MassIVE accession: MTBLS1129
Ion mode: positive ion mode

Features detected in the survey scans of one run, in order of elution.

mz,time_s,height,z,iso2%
340.021,22,4.6e3,-,-
362.005,22,4.3e3,-,-
235.024,22,3.8e3,-,-
207.997,22,3.1e3,-,-
290.967,22,2.4e3,-,-
408.032,22,2.2e3,-,-
322.037,22,2.2e3,-,-
533.080,22,1.9e3,-,-
114.067,22,9.4e3,-,-
235.169,22,4.1e3,-,-
255.068,22,2.1e3,-,-
243.031,22,2.0e3,-,-
334.036,22,2.0e3,-,-
249.155,22,7.5e3,-,-
129.066,22,7.0e3,-,-
370.077,22,7.0e3,-,-
320.231,22,6.5e3,-,-
647.118,22,3.9e3,-,-
663.098,22,3.7e3,-,-
171.151,23,1.2e4,-,-
264.121,23,1.0e4,-,-
449.080,23,9.6e3,-,-
465.052,23,8.4e3,-,-
332.100,23,7.8e3,-,-
274.093,23,6.1e3,-,-
641.104,23,5.9e3,1,-
260.172,23,4.2e3,-,-
138.055,23,3.8e3,-,-
568.188,23,2.5e3,-,-
228.978,23,2.5e3,-,-
357.254,23,2.2e3,-,-
601.103,23,2.0e3,-,-
369.252,23,6.5e3,1,-
450.163,23,6.4e3,-,-
272.065,23,4.2e3,-,-
406.134,23,3.6e3,-,-
422.110,23,3.5e3,-,-
298.054,23,3.2e3,-,-
466.135,23,3.1e3,-,-
317.195,23,2.6e3,-,-
230.097,23,1.1e4,1,-
263.018,23,9.0e3,-,-
345.217,23,7.7e3,-,-
360.225,23,6.5e3,-,-
851.274,23,6.3e3,1,-
271.687,23,5.4e3,-,-
363.190,23,5.3e3,-,-
353.095,23,4.3e3,2,-
416.250,23,4.1e3,-,-
371.063,23,3.9e3,-,-
461.277,23,3.7e3,-,-
272.068,23,3.6e3,2,-
272.173,23,3.5e3,-,-
314.085,23,3.4e3,-,-
867.244,23,3.1e3,-,-
275.172,23,3.0e3,-,-
430.241,23,2.9e3,-,-
488.286,23,2.9e3,-,-
388.230,23,2.8e3,-,-
403.087,23,2.7e3,-,-
471.332,23,2.4e3,-,-
390.238,23,2.4e3,-,-
329.199,23,2.3e3,-,-
201.089,23,2.1e3,-,-
358.703,23,1.9e3,-,-
361.188,24,1.2e4,-,-
229.121,24,1.1e4,-,-
348.072,24,1.1e4,-,-
428.290,24,7.1e3,-,-
136.062,24,6.8e3,-,-
112.050,24,6.8e3,-,-
186.109,24,6.6e3,-,-
327.070,24,6.5e3,-,-
386.242,24,5.9e3,-,-
324.057,24,5.3e3,-,-
176.038,24,4.9e3,-,-
309.180,24,4.5e3,-,-
166.086,24,4.2e3,-,-
283.165,24,3.9e3,-,-
347.227,24,3.9e3,-,-
273.653,24,3.6e3,-,-
486.283,24,3.5e3,-,-
271.154,24,3.4e3,-,-
375.228,24,3.3e3,-,-
318.217,24,3.2e3,-,-
182.056,24,3.1e3,-,-
362.013,24,3.1e3,-,-
187.110,24,2.8e3,-,-
596.176,24,2.6e3,2,-
259.094,24,2.5e3,-,-
515.149,24,2.3e3,2,-
303.205,24,2.2e3,-,-
315.203,24,2.1e3,-,-
387.220,24,2.0e3,-,-
580.326,24,2.0e3,-,-
385.133,24,2.0e3,-,-
405.211,24,1.2e4,-,-
192.160,24,8.0e3,-,-
172.134,24,4.0e3,-,-
147.114,24,2.5e3,-,-
